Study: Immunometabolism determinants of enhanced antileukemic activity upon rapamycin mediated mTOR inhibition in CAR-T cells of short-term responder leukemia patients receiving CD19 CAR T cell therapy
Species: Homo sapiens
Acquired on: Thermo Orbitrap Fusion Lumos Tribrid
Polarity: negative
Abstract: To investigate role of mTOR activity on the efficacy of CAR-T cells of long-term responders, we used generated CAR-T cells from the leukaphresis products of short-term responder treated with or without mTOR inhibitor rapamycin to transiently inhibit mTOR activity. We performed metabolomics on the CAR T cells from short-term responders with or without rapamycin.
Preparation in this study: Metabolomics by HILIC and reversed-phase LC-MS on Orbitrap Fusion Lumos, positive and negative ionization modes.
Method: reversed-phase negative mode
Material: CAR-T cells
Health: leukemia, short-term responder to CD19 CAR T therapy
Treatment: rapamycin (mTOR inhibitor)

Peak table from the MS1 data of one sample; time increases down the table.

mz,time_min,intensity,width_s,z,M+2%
734.8282,0.98,2.1e5,3,-,-
736.8293,0.98,1.9e5,3,-,-
786.3431,0.99,5.0e5,5,2,-
854.3303,0.99,4.2e5,5,2,-
752.3490,0.99,3.8e5,5,-,-
886.7723,0.99,3.6e5,5,-,-
888.3237,0.99,3.6e5,5,-,-
718.3558,0.99,3.2e5,5,2,-
818.7853,0.99,3.1e5,5,-,-
782.3648,0.99,2.8e5,4,2,-
750.7980,0.99,2.7e5,5,-,-
922.8174,0.99,2.5e5,5,-,-
763.8440,0.99,2.1e5,2,-,-
907.8036,0.99,2.1e5,3,-,-
580.8654,0.99,2.0e5,4,-,-
1022.7484,0.99,1.5e5,3,-,-
713.8757,1.00,7.3e5,5,-,-
951.8310,1.00,6.6e5,6,-,-
883.8438,1.00,5.2e5,6,1,-
922.3178,1.00,4.9e5,5,-,-
679.8821,1.00,4.8e5,5,-,-
820.3370,1.00,4.8e5,6,-,-
755.8563,1.00,4.5e5,6,-,-
721.8629,1.00,4.1e5,5,-,-
857.8373,1.00,4.0e5,5,-,-
789.8497,1.00,4.0e5,6,2,-
703.8416,1.00,3.7e5,4,-,-
925.8250,1.00,3.5e5,5,1,-
771.8291,1.00,3.5e5,5,-,-
737.8353,1.00,3.4e5,5,-,-
816.3581,1.00,3.4e5,5,2,-
993.8117,1.00,3.3e5,5,-,-
650.8675,1.00,3.3e5,5,-,-
805.8224,1.00,3.3e5,5,1,-
990.3056,1.00,3.2e5,5,2,-
714.3772,1.00,3.0e5,4,-,-
873.8105,1.00,2.9e5,4,-,-
975.7912,1.00,2.8e5,3,-,-
748.3703,1.00,2.8e5,5,2,-
1024.2985,1.00,2.6e5,5,-,-
669.8477,1.00,2.5e5,5,-,-
918.3391,1.00,2.5e5,3,-,-
1061.7990,1.00,2.4e5,4,1,-
952.3328,1.00,2.3e5,4,-,-
884.3452,1.00,2.1e5,3,2,-
831.8308,1.00,2.0e5,5,-,-
645.8886,1.00,2.0e5,4,-,-
824.3461,1.00,1.7e5,4,-,-
248.9750,1.00,1.6e5,2,-,-
849.8503,1.01,6.7e5,5,2,-
917.8378,1.01,5.1e5,5,-,-
823.8439,1.01,4.7e5,5,-,-
985.8243,1.01,4.3e5,5,-,-
956.3111,1.01,3.1e5,5,-,-
156.9755,1.01,3.1e5,7,-,-
290.9347,1.01,2.8e5,4,-,-
941.7981,1.01,2.4e5,3,-,-
1129.7864,1.01,2.4e5,3,-,-
358.9223,1.01,2.3e5,4,-,-
797.8374,1.01,2.2e5,5,-,-
1092.2876,1.01,1.8e5,3,-,-
1053.8101,1.02,3.3e5,5,-,-
380.9041,1.02,3.2e5,6,-,-
794.3646,1.02,3.1e5,5,-,-
959.8182,1.02,3.0e5,4,-,-
1027.8056,1.02,2.1e5,4,-,-
1069.7881,1.02,2.0e5,3,-,-
448.8921,1.03,2.3e5,5,-,-
1095.7932,1.03,2.2e5,3,-,-
1019.8192,1.04,7.0e5,6,-,-
1178.4567,1.04,3.6e5,3,-,-
1229.1067,1.04,3.4e5,4,-,-
1229.4395,1.04,3.3e5,3,-,-
964.3337,1.04,2.8e5,2,-,-
904.3309,1.04,2.7e5,4,-,-
1291.7689,1.04,2.3e5,4,-,-
246.9449,1.05,7.6e5,6,-,-
1087.8068,1.05,7.4e5,5,-,-
1141.2860,1.05,6.6e5,4,2,-
1042.4823,1.05,6.4e5,5,-,-
956.8209,1.05,6.3e5,4,-,-
112.9889,1.05,6.2e5,7,-,-
1201.2863,1.05,6.1e5,5,2,-
518.8947,1.05,6.0e5,5,-,-
1228.7710,1.05,5.8e5,4,-,-
1178.1223,1.05,5.5e5,4,-,-
1183.7774,1.05,5.4e5,4,-,-
1155.4601,1.05,5.4e5,5,-,-
450.9078,1.05,5.2e5,5,-,-
1404.7459,1.05,5.0e5,5,-,-
1155.7938,1.05,5.0e5,5,-,-
1206.4434,1.05,4.3e5,5,-,-
1269.2738,1.05,4.1e5,5,2,-
1143.7811,1.05,3.8e5,4,-,-
1291.4333,1.05,3.6e5,3,-,-
1297.0926,1.05,3.5e5,2,-,-
1184.1153,1.05,3.2e5,4,-,-
1223.7801,1.05,3.1e5,4,-,-
1110.8027,1.05,3.0e5,6,-,-
516.8788,1.05,2.8e5,4,-,-
1030.4683,1.05,2.4e5,3,-,-
1379.2416,1.05,2.1e5,4,-,-
1075.4592,1.06,7.4e5,4,-,-
1167.2924,1.06,6.9e5,5,2,-
1070.4696,1.06,6.9e5,4,-,-
112.9895,1.06,6.7e5,7,-,-
1093.1311,1.06,6.6e5,4,-,-
1120.7826,1.06,5.5e5,4,-,-
1251.4353,1.06,5.5e5,2,-,-
1098.1213,1.06,5.4e5,4,-,-
1378.7398,1.06,5.2e5,4,-,-
1138.4560,1.06,5.1e5,4,-,-
1209.2738,1.06,5.1e5,5,2,-
1206.1092,1.06,5.1e5,4,-,-
1002.4817,1.06,4.8e5,5,-,-
586.8824,1.06,4.6e5,5,-,-
1025.4776,1.06,4.5e5,4,-,-
1211.4342,1.06,4.5e5,4,-,-
1303.2672,1.06,4.5e5,3,-,-
997.1567,1.06,4.4e5,5,-,-
1143.4470,1.06,4.4e5,5,-,-
654.8704,1.06,4.2e5,5,-,-
974.4940,1.06,4.1e5,4,-,-
1093.4655,1.06,4.1e5,4,-,-
1256.7567,1.06,4.1e5,3,-,-
1088.1412,1.06,4.1e5,4,-,-
722.8588,1.06,3.9e5,5,-,-
1342.0833,1.06,3.8e5,4,-,-
382.9197,1.06,3.7e5,5,-,-
1234.0967,1.06,3.7e5,3,-,-
1048.1399,1.06,3.4e5,4,-,-
1075.7933,1.06,3.3e5,4,-,-
1206.7749,1.06,3.3e5,3,-,-
1133.1315,1.06,3.3e5,5,-,-
631.3808,1.06,3.3e5,4,2,-
402.9088,1.06,3.1e5,5,-,-
1098.4565,1.06,3.1e5,2,-,-
1314.0963,1.06,2.9e5,4,-,-
1420.7220,1.06,2.8e5,4,-,-
997.4887,1.06,2.7e5,4,-,-
1370.7500,1.07,7.3e5,4,-,-
945.3102,1.07,7.2e5,4,2,-
1284.7457,1.07,6.8e5,3,-,-
1025.1437,1.07,6.6e5,4,-,-
809.3359,1.07,6.5e5,4,-,-
1246.1090,1.07,6.5e5,2,-,-
1235.2797,1.07,6.4e5,5,-,-
911.3168,1.07,6.3e5,4,2,-
877.3229,1.07,6.2e5,4,2,-
951.4968,1.07,6.0e5,3,-,-
1175.2805,1.07,5.8e5,4,2,-
1030.1341,1.07,5.8e5,4,-,-
1223.4471,1.07,5.8e5,4,-,-
1250.7524,1.07,5.7e5,4,1,-
1296.7590,1.07,5.6e5,4,-,-
1070.8006,1.07,5.6e5,4,-,-
1243.2669,1.07,5.4e5,4,-,-
1352.7328,1.07,5.4e5,4,-,-
1116.1272,1.07,5.2e5,3,-,-
1138.7893,1.07,5.2e5,5,-,-
1166.1108,1.07,5.0e5,5,-,-
1065.1443,1.07,4.9e5,4,-,-
934.1594,1.07,4.9e5,4,-,-
1047.2927,1.07,4.8e5,4,2,-
1412.7339,1.07,4.7e5,5,-,-
1007.4714,1.07,4.7e5,4,-,-
1311.2531,1.07,4.7e5,5,-,-
1274.0965,1.07,4.5e5,4,-,-
1110.4693,1.07,4.4e5,5,-,-
960.7828,1.07,4.3e5,4,-,-
979.3047,1.07,4.2e5,4,2,-
1364.7446,1.07,4.2e5,3,-,-
1115.2803,1.07,4.0e5,3,2,-
1318.7406,1.07,3.9e5,3,1,-
1161.1182,1.07,3.8e5,4,-,-
707.3554,1.07,3.8e5,3,2,-
596.8849,1.07,3.7e5,5,-,-
638.8660,1.07,3.7e5,4,-,-
1274.7645,1.07,3.7e5,4,-,-
1053.1316,1.07,3.6e5,4,-,-
1144.1136,1.07,3.6e5,4,-,-
1386.7272,1.07,3.4e5,4,-,-
1387.4100,1.07,3.3e5,2,-,-
1277.2604,1.07,3.3e5,5,-,-
1081.2858,1.07,3.3e5,2,2,-
1302.0830,1.07,3.2e5,4,-,-
790.8468,1.07,3.1e5,6,-,-
1149.2741,1.07,3.0e5,5,2,-
1126.7766,1.07,2.2e5,6,-,-
552.8583,1.08,7.1e5,4,-,-
1052.7913,1.08,6.4e5,4,-,-
484.8709,1.08,4.9e5,4,-,-
1028.7724,1.08,2.8e5,4,-,-
986.7924,1.09,7.0e5,2,-,-
1054.7785,1.09,5.9e5,2,-,-
128.9595,1.10,5.2e5,4,-,-
656.8194,1.10,3.9e5,9,-,-
270.9002,1.11,6.6e5,3,-,-
312.8641,1.12,6.8e5,3,-,-
494.9494,1.13,2.9e5,3,-,-
728.7801,1.13,2.7e5,2,-,-
426.7155,1.14,7.1e5,2,-,-
532.6974,1.14,6.4e5,2,-,-
474.7390,1.14,6.2e5,2,-,-
368.7568,1.14,5.4e5,2,-,-
648.8409,1.14,5.1e5,2,-,-
402.7370,1.14,4.8e5,2,-,-
366.7598,1.14,4.7e5,2,-,-
238.8629,1.14,3.5e5,3,-,-
512.7611,1.14,3.5e5,4,-,-
308.8015,1.14,2.4e5,2,-,-
588.8850,1.15,7.6e5,2,-,-
394.7985,1.15,7.0e5,3,-,-
592.9268,1.15,6.5e5,2,-,-
110.8991,1.15,5.6e5,4,-,-
356.8248,1.15,5.5e5,3,-,-
534.9203,1.15,5.4e5,2,-,-
474.7865,1.15,5.0e5,4,-,-
408.7749,1.15,5.0e5,3,-,-
532.7450,1.15,4.7e5,3,-,-
534.7424,1.15,4.6e5,2,-,-
406.7786,1.15,4.2e5,2,-,-
183.9630,1.15,3.9e5,2,-,-
416.7809,1.15,3.6e5,2,-,-
173.1045,1.15,3.6e5,4,-,-
510.7633,1.15,3.5e5,4,-,-
336.8403,1.15,3.5e5,6,-,-
650.8859,1.15,3.5e5,2,-,-
476.9615,1.15,3.4e5,2,-,-
131.0463,1.15,3.3e5,4,-,-
311.0243,1.15,3.3e5,2,-,-
203.0205,1.15,3.3e5,3,-,-
296.8693,1.15,3.0e5,4,-,-
570.7187,1.15,2.6e5,2,-,-
248.8637,1.16,6.1e5,4,-,-
138.9148,1.16,5.4e5,8,-,-
345.9456,1.16,5.3e5,4,-,-
416.8286,1.16,4.2e5,9,-,-
348.8200,1.16,4.1e5,5,-,-
227.9837,1.16,3.7e5,3,-,-
654.9274,1.16,2.2e5,3,-,-
347.9427,1.16,1.6e5,4,-,-
170.9024,1.17,7.3e5,8,-,-
396.8441,1.17,7.1e5,11,-,-
243.9663,1.17,6.4e5,4,-,-
168.0432,1.17,5.2e5,4,-,-
596.9687,1.17,5.2e5,3,-,-
454.8030,1.17,5.0e5,11,-,-
455.0277,1.17,4.5e5,4,-,-
214.0487,1.17,4.2e5,4,-,-
168.0280,1.17,4.1e5,4,-,-
574.9866,1.17,2.9e5,3,-,-
258.8738,1.17,2.7e5,8,-,-
172.8996,1.17,2.5e5,8,-,-
280.0357,1.17,1.9e5,3,-,-
716.9272,1.17,1.8e5,3,-,-
181.0719,1.17,1.8e5,3,-,-
465.9045,1.17,1.7e5,4,-,-
694.9459,1.17,1.5e5,3,-,-
251.9893,1.17,1.5e5,3,-,-
373.0244,1.17,1.3e5,3,-,-
314.8355,1.17,1.2e5,5,-,-
596.7437,1.17,1.2e5,3,-,-
220.0325,1.17,9.9e4,3,-,-
287.9869,1.18,4.9e5,4,-,-
407.9460,1.18,3.9e5,4,-,-
167.8369,1.18,3.5e5,7,-,-
290.8615,1.18,2.9e5,8,-,-
171.8317,1.18,2.4e5,7,-,-
536.7873,1.18,2.2e5,8,-,-
255.8160,1.18,2.1e5,5,-,-
572.7640,1.18,2.0e5,8,-,-
196.9511,1.18,1.7e5,6,-,-
376.1017,1.18,1.7e5,4,-,-
406.0197,1.18,1.7e5,4,-,-
102.0561,1.18,1.6e5,4,-,-
574.7615,1.18,1.5e5,7,-,-
263.8025,1.18,1.4e5,5,-,-
179.0563,1.18,1.4e5,4,-,-
527.9046,1.18,1.3e5,4,-,-
187.0380,1.18,8.2e4,3,-,-
443.9229,1.18,8.2e4,4,-,-
585.8639,1.18,8.2e4,3,-,-
219.0342,1.18,7.6e4,3,-,-
354.0729,1.19,7.2e5,5,1,-
292.0726,1.19,7.1e5,5,-,-
252.9054,1.19,6.1e5,8,-,-
321.8089,1.19,4.8e5,7,-,-
169.8342,1.19,4.8e5,7,-,-
385.9640,1.19,4.5e5,4,-,-
232.9027,1.19,3.9e5,8,-,-
244.0229,1.19,3.6e5,4,-,-
165.0406,1.19,2.8e5,4,-,-
410.8206,1.19,2.8e5,8,-,-
158.9255,1.19,2.7e5,6,-,-
294.0696,1.19,2.5e5,5,-,-
505.9226,1.19,2.3e5,4,-,-
142.9753,1.19,2.1e5,9,-,-
233.8352,1.19,2.1e5,4,-,-
225.8288,1.19,1.9e5,7,-,-
634.7648,1.19,1.9e5,7,-,-
363.9822,1.19,1.9e5,4,-,-
330.8799,1.19,1.5e5,7,-,-
235.8323,1.19,1.4e5,4,-,-
592.7797,1.19,1.3e5,5,-,-
219.8391,1.19,1.3e5,6,-,-
412.0317,1.19,1.2e5,4,-,-
531.9905,1.19,1.1e5,4,-,-
418.8259,1.19,1.0e5,8,-,-
530.7792,1.19,1.0e5,7,-,-
396.9922,1.19,9.3e4,4,-,-
358.8698,1.19,9.2e4,5,-,-
630.8193,1.19,9.0e4,5,-,-
376.8356,1.19,8.8e4,7,-,-
323.8060,1.19,8.3e4,5,-,-
593.9912,1.19,8.3e4,3,-,-
572.0086,1.19,8.0e4,3,-,-
318.8773,1.20,6.9e5,7,-,-
576.8056,1.20,6.6e5,6,-,-
554.8235,1.20,6.1e5,6,-,-
292.9239,1.20,5.0e5,6,-,-
514.8054,1.20,4.4e5,8,-,-
532.8417,1.20,4.3e5,5,-,-
171.0068,1.20,4.2e5,13,-,-
352.8618,1.20,3.7e5,7,-,-
260.9802,1.20,3.3e5,4,-,-
478.8287,1.20,3.0e5,7,-,-
258.9825,1.20,2.9e5,4,-,-
277.0331,1.20,2.7e5,5,-,-
674.7828,1.20,2.7e5,5,-,-
381.8123,1.20,2.5e5,8,-,-
472.8207,1.20,2.1e5,7,-,-
296.8951,1.20,1.9e5,5,-,-
254.9026,1.20,1.9e5,8,-,-
516.8027,1.20,1.6e5,8,-,-
218.9328,1.20,1.6e5,7,-,-
598.7882,1.20,1.6e5,7,-,-
450.8389,1.20,1.4e5,5,-,-
468.7791,1.20,1.3e5,8,-,-
816.7231,1.20,1.3e5,5,-,-
412.8179,1.20,1.2e5,7,-,-
474.0317,1.20,1.2e5,4,-,-
338.8921,1.20,1.1e5,7,-,-
438.8362,1.20,1.1e5,3,-,-
772.7597,1.20,1.0e5,4,-,-
656.7467,1.20,1.0e5,7,-,-
718.7469,1.20,1.0e5,6,-,-
794.7412,1.20,9.4e4,4,-,-
470.7763,1.20,9.3e4,10,-,-
178.9404,1.20,9.2e4,6,-,-
340.8591,1.20,8.7e4,7,-,-
510.8598,1.20,8.5e4,5,-,-
452.0500,1.20,8.4e4,3,-,-
214.8914,1.20,8.4e4,7,-,-
316.9100,1.20,8.4e4,5,-,-
191.0201,1.20,7.9e4,3,-,-
290.9659,1.20,7.2e4,8,-,-
124.9916,1.21,3.7e5,7,-,-
138.8902,1.21,3.0e5,10,-,-
696.7649,1.21,2.7e5,7,-,-
652.8015,1.21,2.0e5,6,-,-
159.9655,1.21,1.7e5,5,-,-
219.8668,1.21,1.5e5,3,-,-
307.1152,1.21,1.4e5,5,-,-
403.7945,1.21,1.4e5,18,-,-
445.0538,1.21,1.4e5,5,-,-
221.8638,1.21,1.3e5,3,-,-
570.7973,1.21,7.9e4,5,-,-
157.0369,1.22,1.4e5,5,-,-
516.8263,1.22,9.2e4,3,-,-
692.7235,1.22,7.7e4,7,-,-
308.0994,1.23,3.5e5,6,-,-
134.9011,1.23,2.7e5,8,-,-
134.8901,1.23,2.0e5,4,-,-
134.9026,1.23,1.1e5,12,-,-
366.0579,1.23,8.6e4,5,-,-
383.8094,1.23,8.5e4,8,-,-
154.8692,1.24,5.7e5,13,-,-
345.0802,1.24,4.7e5,6,1,-
134.8891,1.24,2.4e5,6,-,-
367.0621,1.24,2.2e5,6,-,-
428.0585,1.24,8.2e4,5,-,-
156.8661,1.25,3.8e5,13,-,-
259.0229,1.25,2.5e5,13,-,-
151.8745,1.26,2.3e5,13,-,-
195.7998,1.26,2.1e5,13,-,-
239.7611,1.26,9.7e4,12,-,-
199.7964,1.27,2.3e5,12,-,-
210.8089,1.27,2.0e5,9,-,-
390.7345,1.27,9.5e4,13,-,-
177.8373,1.27,9.4e4,11,-,-
523.0586,1.27,8.1e4,5,-,-
545.0407,1.27,7.7e4,4,-,-
447.0639,1.28,3.5e5,5,1,-
175.8401,1.28,3.0e5,12,-,-
213.8030,1.28,2.0e5,8,-,-
170.8480,1.28,1.8e5,16,-,-
241.7585,1.28,1.8e5,11,-,-
208.8118,1.28,1.6e5,8,-,-
159.8791,1.28,1.2e5,13,-,-
